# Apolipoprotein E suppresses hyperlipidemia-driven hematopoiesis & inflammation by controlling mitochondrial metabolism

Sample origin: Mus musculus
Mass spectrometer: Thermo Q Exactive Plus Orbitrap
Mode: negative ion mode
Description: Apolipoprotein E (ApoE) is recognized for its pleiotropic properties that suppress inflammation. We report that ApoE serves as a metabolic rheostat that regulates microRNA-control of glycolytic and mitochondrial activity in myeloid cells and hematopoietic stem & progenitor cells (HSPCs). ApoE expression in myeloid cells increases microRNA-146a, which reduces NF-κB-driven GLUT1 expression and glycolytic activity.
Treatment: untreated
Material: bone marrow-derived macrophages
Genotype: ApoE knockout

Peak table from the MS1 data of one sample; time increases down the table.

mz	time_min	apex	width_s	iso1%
307.2049	3.62	3.1e5	12	-
207.0123	3.62	3.0e5	8	-
824.5865	3.62	1.8e5	5	-
269.1168	3.62	1.6e5	12	-
261.8130	3.62	1.5e5	23	-
339.1587	3.62	1.2e5	8	-
313.1811	3.62	1.2e5	7	-
379.2163	3.62	1.2e5	10	-
371.2447	3.62	9.3e4	8	-
361.2239	3.62	8.6e4	15	-
866.5993	3.65	4.9e5	7	42
181.9920	3.65	4.4e5	10	-
826.6018	3.65	4.3e5	8	57
295.1342	3.65	1.9e5	10	-
185.0280	3.65	1.8e5	10	-
337.1686	3.65	1.6e5	13	-
277.1579	3.65	1.5e5	10	-
193.0638	3.65	1.4e5	10	-
353.1995	3.65	1.3e5	18	-
265.1575	3.65	1.2e5	20	-
145.0508	3.65	9.2e4	33	-
309.1513	3.65	6.3e4	8	-
840.5838	3.68	6.6e5	8	51
249.1130	3.68	4.3e5	10	-
311.2231	3.68	4.0e5	22	-
205.1236	3.68	2.3e5	13	-
297.1347	3.68	2.1e5	38	-
274.1451	3.68	2.0e5	7	-
463.1660	3.68	1.6e5	7	-
162.0199	3.68	1.3e5	7	-
579.3191	3.68	1.3e5	7	-
195.0335	3.68	1.3e5	8	-
329.1528	3.70	9.1e5	7	-
748.5353	3.70	6.8e5	10	51
345.1478	3.70	6.5e5	10	-
87.0454	3.70	5.9e5	8	-
263.1327	3.70	5.3e5	17	-
236.1056	3.70	3.5e5	7	-
750.5500	3.70	3.3e5	8	-
115.0038	3.70	2.8e5	8	-
221.1548	3.70	2.5e5	8	-
225.0079	3.70	2.3e5	7	-
746.5170	3.70	2.2e5	7	-
844.6154	3.70	2.0e5	7	-
210.1504	3.70	1.7e5	7	-
347.1446	3.70	1.7e5	10	-
262.1298	3.70	1.4e5	12	-
305.1246	3.70	1.2e5	12	-
161.0457	3.70	9.4e4	28	-
261.1496	3.70	9.3e4	12	-
228.0881	3.70	8.8e4	10	-
139.0072	3.73	8.9e5	8	-
325.1661	3.73	7.6e5	10	23
137.0246	3.73	6.5e5	8	-
214.9885	3.73	5.1e5	7	-
188.0390	3.73	4.8e5	7	-
279.1604	3.73	4.7e5	8	-
818.5973	3.73	4.4e5	8	51
361.1426	3.73	3.6e5	10	-
198.0775	3.73	3.5e5	7	-
240.1607	3.73	2.3e5	10	-
143.9940	3.73	2.3e5	8	-
816.5814	3.73	2.2e5	8	-
131.0351	3.73	2.1e5	13	-
225.0809	3.73	2.0e5	13	-
209.0821	3.73	2.0e5	10	-
293.1891	3.73	1.7e5	12	-
143.0351	3.73	1.3e5	10	-
165.0195	3.73	1.2e5	21	-
339.2176	3.73	1.2e5	23	-
184.1426	3.73	1.0e5	8	-
219.0877	3.73	8.2e4	16	-
92.0347	3.73	7.5e4	10	-
289.1659	3.76	8.4e5	17	18
211.1342	3.76	7.5e5	17	-
255.1012	3.76	7.3e5	10	-
199.0073	3.76	7.1e5	8	-
299.1867	3.76	4.9e5	23	17
790.5676	3.76	4.7e5	7	35
393.1329	3.76	4.2e5	7	-
253.1811	3.76	3.8e5	13	-
253.1119	3.76	3.2e5	7	-
315.2182	3.76	3.1e5	22	-
159.0300	3.76	2.7e5	7	-
325.1429	3.76	2.2e5	7	-
197.0491	3.76	2.0e5	25	-
325.1324	3.76	1.5e5	8	-
209.0129	3.76	1.4e5	7	-
121.0393	3.76	9.0e4	28	-
303.0489	3.79	9.6e5	10	-
239.1654	3.79	4.8e5	18	-
236.0787	3.79	4.8e5	7	-
73.0296	3.79	4.7e5	259	-
169.1236	3.79	4.5e5	13	-
251.1654	3.79	4.4e5	10	-
281.1185	3.79	4.0e5	7	-
277.0074	3.79	3.8e5	13	-
99.0815	3.79	2.3e5	12	-
291.1243	3.79	2.2e5	8	-
355.1758	3.79	1.9e5	13	-
325.2019	3.79	1.9e5	17	-
327.1223	3.79	1.1e5	7	-
265.1811	3.79	1.0e5	8	-
191.1080	3.81	9.2e5	8	-
127.0766	3.81	9.0e5	8	-
449.1516	3.81	6.1e5	10	-
267.0908	3.81	5.7e5	67	-
313.2387	3.81	4.4e5	15	-
249.1171	3.81	2.2e5	7	-
279.1734	3.81	1.5e5	8	-
155.0716	3.84	8.3e5	17	-
174.0233	3.84	5.4e5	7	-
199.0615	3.84	5.0e5	24	-
342.1752	3.84	4.2e5	7	-
287.1139	3.84	2.4e5	25	-
137.0358	3.84	1.9e5	10	-
281.1393	3.84	1.8e5	12	-
293.1398	3.84	1.8e5	12	-
250.9824	3.84	1.5e5	10	-
231.1239	3.87	1.0e6	10	-
273.2072	3.87	1.0e6	9	-
227.0928	3.87	1.0e6	9	-
287.1502	3.87	9.7e5	9	-
271.1552	3.87	9.6e5	15	-
217.1084	3.87	8.8e5	9	-
265.1481	3.87	8.5e5	7	-
269.1760	3.87	7.6e5	18	-
259.1189	3.87	7.5e5	10	-
365.1184	3.87	7.5e5	7	-
305.1610	3.87	7.3e5	9	-
275.1502	3.87	7.3e5	10	-
401.0876	3.87	7.1e5	7	-
225.1135	3.87	6.9e5	9	-
225.1498	3.87	6.5e5	17	-
436.2840	3.87	6.5e5	5	-
287.1866	3.87	6.5e5	10	-
231.0875	3.87	6.3e5	10	-
480.3100	3.87	6.0e5	7	-
143.0715	3.87	5.9e5	9	-
175.0978	3.87	5.8e5	10	-
257.1034	3.87	5.8e5	17	-
291.1179	3.87	5.7e5	5	-
271.1189	3.87	5.7e5	10	-
156.9965	3.87	5.2e5	7	-
351.1854	3.87	5.2e5	8	-
323.1543	3.87	5.0e5	9	-
267.1237	3.87	5.0e5	9	-
317.1975	3.87	4.9e5	10	-
283.1555	3.87	4.6e5	10	-
349.1333	3.87	4.5e5	7	-
283.1188	3.87	4.4e5	9	-
285.1710	3.87	4.2e5	22	-
301.1660	3.87	4.2e5	23	-
275.1137	3.87	4.0e5	10	-
313.1660	3.87	3.9e5	22	-
331.1766	3.87	3.8e5	9	-
247.1189	3.87	3.7e5	10	-
315.1265	3.87	3.7e5	9	-
129.0195	3.87	3.7e5	9	-
297.1473	3.87	3.6e5	7	-
243.0876	3.87	3.4e5	9	-
171.0666	3.87	3.4e5	17	-
317.1612	3.87	3.3e5	9	-
155.1080	3.87	3.3e5	15	-
193.0179	3.87	3.3e5	8	-
303.1453	3.87	3.3e5	9	-
180.0339	3.87	3.2e5	9	-
329.1611	3.87	3.1e5	14	-
207.0704	3.87	3.1e5	7	-
309.1377	3.87	3.0e5	10	-
183.1029	3.87	2.9e5	20	-
315.2545	3.87	2.8e5	13	-
125.0973	3.87	2.7e5	7	-
343.2133	3.87	2.7e5	15	-
241.0721	3.87	2.6e5	10	-
301.1298	3.87	2.6e5	9	-
101.0608	3.87	2.5e5	17	-
153.0923	3.87	2.4e5	7	-
389.2190	3.87	2.3e5	7	-
141.0922	3.87	2.3e5	25	-
373.2240	3.87	2.2e5	7	-
124.9915	3.87	2.2e5	9	-
279.1271	3.87	2.2e5	5	-
255.0875	3.87	2.1e5	9	-
275.1865	3.87	2.0e5	7	-
359.2083	3.87	2.0e5	15	-
301.2388	3.87	2.0e5	13	-
343.1773	3.87	2.0e5	10	-
233.1033	3.87	1.9e5	15	-
341.1974	3.87	1.9e5	20	-
223.1343	3.87	1.8e5	15	-
237.1499	3.87	1.8e5	23	-
191.0716	3.87	1.8e5	10	-
373.1879	3.87	1.8e5	12	-
345.1562	3.87	1.6e5	8	-
274.1379	3.87	1.6e5	7	-
413.2551	3.87	1.6e5	7	-
219.1029	3.87	1.5e5	8	-
181.1236	3.87	1.5e5	17	-
343.1406	3.87	1.4e5	32	-
